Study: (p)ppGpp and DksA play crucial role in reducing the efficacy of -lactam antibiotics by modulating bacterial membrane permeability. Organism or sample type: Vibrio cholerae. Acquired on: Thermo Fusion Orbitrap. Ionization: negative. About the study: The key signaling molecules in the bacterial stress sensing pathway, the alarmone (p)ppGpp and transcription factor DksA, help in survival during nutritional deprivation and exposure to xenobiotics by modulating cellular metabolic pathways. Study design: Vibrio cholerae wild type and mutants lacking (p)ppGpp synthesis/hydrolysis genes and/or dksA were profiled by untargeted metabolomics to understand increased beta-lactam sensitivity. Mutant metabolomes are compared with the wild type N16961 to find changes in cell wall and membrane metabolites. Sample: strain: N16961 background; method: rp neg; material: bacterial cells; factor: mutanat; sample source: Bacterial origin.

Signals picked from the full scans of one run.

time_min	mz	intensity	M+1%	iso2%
0.35	124.0402	4.3e3	-	-
0.35	193.9267	4.2e3	-	-
0.35	98.9067	3.2e3	-	-
0.38	136.8617	1.1e4	-	-
0.38	161.8849	9.3e3	-	-
0.38	220.1469	8.6e3	-	-
0.38	232.7640	8.3e3	-	-
0.38	90.9333	6.6e3	-	-
0.38	88.9879	6.5e3	-	-
0.38	300.9193	4.8e3	-	-
0.38	148.9495	4.4e3	-	-
0.38	288.9146	3.8e3	-	-
0.41	148.9187	3.6e4	-	-
0.41	138.8600	6.6e3	-	-
0.41	196.9436	6.5e3	-	-
0.41	130.9440	6.2e3	-	-
0.41	163.8820	5.2e3	-	-
0.41	340.8599	5.2e3	-	-
0.41	160.8926	4.5e3	-	-
0.41	392.8340	4.3e3	-	-
0.41	165.9089	3.9e3	-	-
0.41	289.8905	3.3e3	-	-
0.44	260.9165	2.6e4	-	-
0.44	209.9191	2.4e4	-	-
0.44	348.8594	1.9e4	21	-
0.44	335.8911	1.7e4	-	-
0.44	228.9047	1.7e4	-	-
0.44	216.8804	1.6e4	-	-
0.44	102.9334	1.4e4	-	-
0.44	91.0141	1.2e4	-	-
0.44	257.8567	1.0e4	-	-
0.44	307.8907	9.7e3	-	-
0.44	208.9316	7.3e3	-	-
0.44	292.9090	7.1e3	-	-
0.44	90.9949	7.0e3	-	-
0.44	218.8538	6.6e3	-	-
0.44	218.8757	5.7e3	-	-
0.44	325.9012	5.6e3	-	-
0.44	326.8468	5.6e3	-	-
0.44	193.9323	5.3e3	-	-
0.44	190.8883	5.1e3	-	-
0.44	302.8989	4.8e3	-	-
0.47	233.9308	3.4e4	-	-
0.47	257.9138	3.3e4	-	-
0.47	309.8565	2.5e4	-	-
0.47	224.9214	2.1e4	-	-
0.47	163.9413	2.0e4	-	-
0.47	221.9469	1.6e4	-	-
0.47	416.8468	1.5e4	-	-
0.47	143.9353	1.4e4	-	-
0.47	211.9145	1.3e4	-	-
0.47	257.8193	1.3e4	-	-
0.47	311.8521	1.2e4	-	-
0.47	353.8961	1.1e4	-	-
0.47	256.8934	1.1e4	-	-
0.47	255.8222	1.0e4	-	-
0.47	236.9267	9.5e3	-	-
0.47	201.9062	8.7e3	-	-
0.47	356.8306	8.7e3	-	-
0.47	101.9408	7.1e3	-	-
0.47	377.8440	6.8e3	-	-
0.47	152.9253	6.3e3	-	-
0.47	342.8548	5.9e3	-	-
0.47	104.9288	5.8e3	-	-
0.47	274.8590	5.8e3	-	-
0.47	241.8826	5.7e3	-	-
0.47	320.9037	5.2e3	-	-
0.47	213.8831	4.8e3	-	-
0.47	159.8938	3.8e3	-	-
0.47	161.8939	3.0e3	-	-
0.49	114.9339	3.5e4	-	-
0.49	197.9024	3.4e4	-	-
0.49	135.9018	2.6e4	-	-
0.49	227.8944	2.5e4	-	-
0.49	219.8455	2.1e4	-	-
0.49	118.9268	1.9e4	-	-
0.49	205.9359	1.8e4	-	-
0.49	99.9256	1.7e4	-	-
0.49	323.9002	1.4e4	-	-
0.49	116.9207	7.9e3	-	-
0.49	209.8339	6.5e3	-	-
0.49	232.8588	6.0e3	-	-
0.49	117.9357	5.4e3	-	-
0.49	150.9162	5.3e3	-	-
0.49	289.8857	4.9e3	-	-
0.49	162.9822	4.7e3	-	-
0.49	511.7927	4.3e3	-	-
0.49	219.8626	3.9e3	-	-
0.49	100.0038	3.2e3	-	-
0.52	173.9261	3.5e4	-	-
0.52	129.9362	3.4e4	-	-
0.52	365.8860	3.2e4	-	-
0.52	164.9272	3.1e4	-	-
0.52	132.9233	1.7e4	-	-
0.52	145.0505	1.1e4	-	-
0.52	91.2350	3.9e3	-	-
0.52	359.8711	3.7e3	-	-
0.55	367.9068	2.3e4	-	-
0.55	330.8994	1.5e4	-	-
0.55	173.0067	1.4e4	-	-
0.55	157.0117	1.3e4	-	-
0.67	274.8871	3.4e4	-	-
0.67	170.9021	3.0e4	-	-
0.70	164.8389	2.9e4	-	-
0.70	157.8627	1.8e4	-	-
0.70	98.9737	1.7e4	-	-
0.73	223.8316	2.7e4	-	-
0.73	126.9049	2.0e4	-	-
0.73	316.7073	1.9e4	-	-
0.73	158.8466	1.6e4	-	-
0.73	179.8419	1.4e4	-	-
0.73	166.8349	1.4e4	-	-
0.73	211.8742	8.0e3	-	-
0.73	222.8424	6.6e3	-	-
0.76	402.0112	3.2e4	-	-
0.76	385.0656	3.1e4	-	-
0.76	184.9857	2.7e4	-	-
0.76	205.0831	1.7e4	-	-
0.76	177.8447	1.6e4	-	-
0.76	154.8985	1.4e4	-	-
0.76	168.9489	1.3e4	-	-
0.76	211.8309	9.6e3	-	-
0.76	156.8955	9.1e3	-	-
0.76	360.9709	6.7e3	-	-
0.79	233.0781	3.2e4	-	-
0.79	272.0002	1.9e4	-	-
0.79	207.0510	1.3e4	-	-
0.79	195.0512	1.3e4	-	-
0.79	296.9995	1.2e4	-	-
0.79	189.8707	1.0e4	-	-
0.79	128.8813	6.6e3	-	-
0.79	181.8390	5.0e3	-	-
0.82	125.8731	3.6e4	-	-
0.82	390.0322	3.5e4	-	-
0.82	580.0466	3.5e4	23	-
0.82	227.8944	3.5e4	-	-
0.82	687.1071	3.4e4	-	-
0.82	455.1022	3.4e4	-	-
0.82	201.0881	3.4e4	-	-
0.82	711.2206	3.3e4	-	-
0.82	217.0831	3.1e4	-	-
0.82	334.1258	3.0e4	-	-
0.82	275.0888	2.9e4	-	-
0.82	135.9018	2.7e4	-	-
0.82	119.0348	2.5e4	-	-
0.82	127.8701	2.3e4	-	-
0.82	166.9751	2.1e4	-	-
0.82	465.9738	2.1e4	-	-
0.82	199.0013	2.1e4	-	-
0.82	382.9848	1.9e4	-	-
0.82	203.8444	1.8e4	-	-
0.82	482.1871	1.8e4	-	-
0.82	283.0785	1.5e4	-	-
0.82	385.0405	1.5e4	-	-
0.82	610.9763	1.4e4	-	-
0.82	304.1152	1.4e4	-	-
0.82	231.8634	1.3e4	-	-
0.82	103.0035	1.3e4	-	-
0.82	421.9703	1.1e4	-	-
0.82	137.8989	1.1e4	-	-
0.82	665.2153	9.1e3	-	-
0.82	658.9862	9.0e3	-	-
0.82	279.7673	8.6e3	-	-
0.82	218.0671	8.3e3	-	-
0.82	304.0612	7.5e3	-	-
0.82	159.8600	7.0e3	-	-
0.82	241.7935	6.9e3	-	-
0.85	588.0754	1.5e4	-	-
0.85	170.8708	1.3e4	-	-
0.85	165.8439	1.2e4	-	-
0.85	130.9440	1.1e4	-	-
0.85	136.9097	1.1e4	-	-
0.85	199.8995	1.1e4	-	-
0.85	91.0142	1.1e4	-	-
0.85	219.8627	1.1e4	-	-
0.85	277.7701	9.8e3	-	-
0.85	124.8945	8.6e3	-	-
0.85	590.0797	8.1e3	-	-
0.85	172.8678	8.0e3	-	-
0.85	620.0541	5.5e3	-	-
0.85	138.8899	4.1e3	-	-
0.88	177.9126	3.2e4	-	-
0.88	478.0482	2.2e4	-	-
0.88	226.8240	1.3e4	-	-
0.88	179.9096	8.1e3	-	-
0.88	363.0336	7.9e3	-	-
0.88	226.9061	7.6e3	-	-
0.88	148.9496	7.4e3	-	-
0.88	328.0804	6.4e3	-	-
0.88	327.0100	4.5e3	-	-
0.91	222.9102	3.3e4	-	-
0.91	310.9999	3.1e4	-	-
0.91	224.9107	3.0e4	-	-
0.91	122.8940	2.2e4	-	-
0.91	255.8839	2.2e4	-	-
0.91	230.9913	2.0e4	-	-
0.91	72.9929	2.0e4	-	-
0.91	272.9322	1.9e4	-	-
0.91	164.9272	1.7e4	-	-
0.91	252.9638	1.4e4	-	-
0.91	214.9519	1.2e4	-	-
0.91	174.9828	1.1e4	-	-
0.91	332.9821	1.1e4	-	-
0.91	274.9553	9.6e3	-	-
0.91	278.8285	8.7e3	-	-
0.91	206.9378	8.6e3	-	-
0.91	192.9490	8.3e3	-	-
0.91	497.9331	7.3e3	-	-
0.91	155.8740	6.8e3	-	-
0.91	258.8795	5.9e3	-	-
0.91	260.8766	4.9e3	-	-
0.94	256.8221	1.5e4	-	-
0.94	253.8269	1.4e4	-	-
0.94	258.8192	1.4e4	-	-
0.94	283.9028	1.3e4	-	-
0.94	103.9200	1.3e4	-	-
0.94	261.8133	1.0e4	-	-
0.94	289.8903	9.8e3	-	-
0.94	182.8967	9.1e3	-	-
0.94	154.9961	7.5e3	-	-
0.94	124.8910	5.9e3	-	-
0.94	280.8255	5.4e3	-	-
0.94	256.9215	5.3e3	-	-
0.94	338.8303	4.8e3	-	-
0.97	202.9778	2.7e4	-	-
0.97	191.0197	2.4e4	-	-
0.97	299.9190	2.2e4	-	-
0.97	290.9941	2.2e4	-	-
0.97	234.9396	2.2e4	-	-
0.97	216.9667	2.2e4	-	-
0.97	227.9369	2.1e4	-	-
0.97	331.9477	1.6e4	-	-
0.97	273.9424	1.3e4	-	-
0.97	255.9290	1.3e4	-	-
0.97	215.9368	1.1e4	-	-
0.97	236.9349	1.0e4	-	-
0.97	126.9491	9.5e3	-	-
0.97	252.9603	8.5e3	-	-
0.97	373.9954	8.0e3	-	-
0.97	344.9376	8.0e3	-	-
0.97	90.9951	7.8e3	-	-
0.97	402.9951	7.5e3	-	-
0.97	290.9714	7.4e3	-	-
0.97	170.9393	7.3e3	-	-
0.97	284.9544	7.1e3	-	-
0.97	199.0377	7.0e3	-	-
0.97	304.9830	6.7e3	-	-
0.97	270.9654	5.9e3	-	-
0.97	300.9267	5.3e3	-	-
0.97	194.9884	5.2e3	-	-
0.97	291.0222	5.1e3	-	-
0.97	149.0243	3.1e3	-	-
1.00	479.0324	3.3e4	-	-
1.00	301.0179	2.3e4	-	-
1.00	345.0107	1.7e4	-	-
1.00	248.9218	1.5e4	-	-
1.00	281.9138	1.4e4	-	-
1.00	144.9597	1.1e4	-	-
1.00	239.9739	9.6e3	-	-
1.00	172.0727	9.2e3	-	-
1.00	269.8793	8.7e3	-	-
1.00	200.9891	8.4e3	-	-
1.00	367.9063	8.4e3	-	-
1.00	136.8627	6.4e3	-	-
1.00	233.9569	5.8e3	-	-
1.03	421.9457	1.3e4	-	-
1.03	166.9243	7.0e3	-	-
1.03	422.9541	7.0e3	-	-
1.03	239.9875	6.9e3	-	-
1.03	412.9984	6.3e3	-	-
1.03	501.9123	5.5e3	-	-
1.03	237.8977	5.0e3	-	-
1.03	232.9446	3.8e3	-	-
1.06	164.9570	2.6e4	-	-
1.06	68.9956	1.8e4	-	-
1.06	241.8922	1.6e4	-	-
1.06	118.9267	1.6e4	-	-
1.06	91.0142	1.3e4	-	-
1.06	342.8250	6.6e3	-	-
1.06	480.0776	6.0e3	-	-
1.06	181.9471	5.5e3	-	-
1.06	261.9419	5.0e3	-	-
1.06	143.8650	4.4e3	-	-
1.06	137.0355	4.4e3	-	-
1.08	197.9024	3.5e4	-	-
1.08	134.0470	3.0e4	-	-
1.08	260.9943	2.8e4	-	-
1.08	482.1023	2.8e4	-	-
1.08	166.9961	2.6e4	-	-
1.08	180.8996	2.1e4	-	-
1.08	245.1144	1.3e4	-	-
1.08	213.0017	1.1e4	-	-
1.08	262.0021	1.0e4	-	-
1.08	136.8629	9.8e3	-	-
1.08	182.9000	8.7e3	-	-
1.08	306.9997	8.6e3	-	-
1.08	202.9729	8.4e3	-	-
1.08	337.0557	7.9e3	-	-
1.08	264.0026	7.4e3	-	-
1.08	219.0511	6.6e3	-	-
1.08	244.9394	5.2e3	-	-
1.08	213.8732	5.0e3	-	-
1.08	438.5842	4.5e3	-	-
1.08	74.0245	3.4e3	-	-
1.11	306.0499	1.8e4	-	-
1.11	289.9369	1.8e4	-	-
1.11	134.8660	1.5e4	-	-
1.11	189.9315	1.3e4	-	-
1.11	121.9439	1.3e4	-	-
1.11	492.0776	1.1e4	-	-
1.11	362.8756	1.1e4	-	-
1.11	164.9474	1.0e4	-	-
1.11	229.9919	8.5e3	-	-
1.11	188.9331	6.7e3	-	-
1.11	234.9837	6.5e3	-	-
1.11	249.0954	6.1e3	-	-
1.11	144.9432	4.8e3	-	-
1.14	369.0219	3.1e4	-	-
1.14	288.0840	2.8e4	-	-
1.14	404.0146	2.7e4	-	-
1.14	146.0821	2.7e4	-	-
1.14	187.0724	2.6e4	-	-
1.14	409.0517	1.9e4	-	-
1.14	445.9817	1.8e4	-	-
1.14	439.0966	1.3e4	-	-
1.14	444.0329	1.3e4	-	-
1.14	348.0372	1.2e4	-	-
1.14	445.9571	9.0e3	-	-
1.14	278.0551	8.0e3	-	-
1.14	404.9987	7.4e3	-	-
1.14	446.9651	6.5e3	-	-
1.14	447.9812	5.8e3	-	-
1.14	476.0139	5.2e3	-	-
1.14	434.9443	5.1e3	-	-
1.14	343.8674	4.5e3	-	-
1.17	444.9730	3.4e4	-	-
1.17	243.0624	3.1e4	-	-
1.17	415.0470	1.6e4	-	-
1.17	363.0480	1.4e4	-	-
1.17	247.0937	1.4e4	-	-
1.17	512.9606	1.3e4	-	-
1.17	430.0383	1.3e4	-	-
1.17	371.0920	1.3e4	-	-
1.17	506.9734	1.0e4	-	-
1.17	709.1142	1.0e4	-	-
1.17	420.0095	8.1e3	-	-
1.17	165.0226	7.9e3	-	-
1.17	461.9760	6.8e3	-	-
1.17	311.8520	6.0e3	-	-
1.17	462.0252	5.4e3	-	-
1.17	309.8797	4.6e3	-	-
1.17	257.8567	4.4e3	-	-
1.17	310.9314	4.4e3	-	-
1.17	238.9318	4.2e3	-	-
1.17	171.0298	3.9e3	-	-
1.17	300.0855	3.8e3	-	-
1.17	461.9632	3.6e3	-	-
1.20	218.0296	3.6e4	-	-
1.20	221.0668	2.7e4	-	-
1.20	221.9469	1.9e4	-	-
1.20	693.1193	1.7e4	-	-
1.20	482.0308	1.6e4	-	-
1.20	258.9509	1.6e4	-	-
1.20	286.0172	1.6e4	-	-
1.20	186.0188	1.3e4	-	-
1.20	149.0454	1.2e4	-	-
1.20	490.9787	9.1e3	-	-
1.20	715.1013	5.7e3	-	-
1.20	444.0238	4.4e3	-	-
1.20	274.8590	4.1e3	-	-
1.23	161.0454	2.2e4	-	-
1.23	205.9359	1.8e4	-	-
1.23	257.0435	1.8e4	-	-
1.23	99.9256	1.4e4	-	-
1.23	112.0169	1.1e4	-	-
1.23	102.9486	9.4e3	-	-
1.23	179.0074	8.6e3	-	-
1.23	430.0175	5.5e3	-	-
1.23	175.9594	4.6e3	-	-
1.23	434.0302	4.3e3	-	-
1.23	91.2346	3.9e3	-	-
1.23	327.8594	3.2e3	-	-
1.23	436.0253	3.0e3	-	-
1.26	213.8893	2.7e4	-	-
1.26	431.0336	2.1e4	-	-
1.26	215.8863	2.0e4	-	-
1.26	146.9829	1.3e4	-	-
1.26	406.0118	9.2e3	-	-
1.26	301.9348	6.5e3	-	-
1.26	146.9311	5.3e3	-	-
1.26	540.9610	5.3e3	-	-
1.26	410.0277	4.8e3	-	-
1.26	580.9480	4.4e3	-	-
1.29	249.0552	2.2e4	-	-
1.29	242.0284	1.1e4	-	-
1.29	358.9882	1.0e4	-	-
1.29	114.0195	8.1e3	-	-
1.32	216.0312	2.7e4	-	-
1.32	292.9664	2.7e4	-	-
1.32	130.0508	1.3e4	-	-
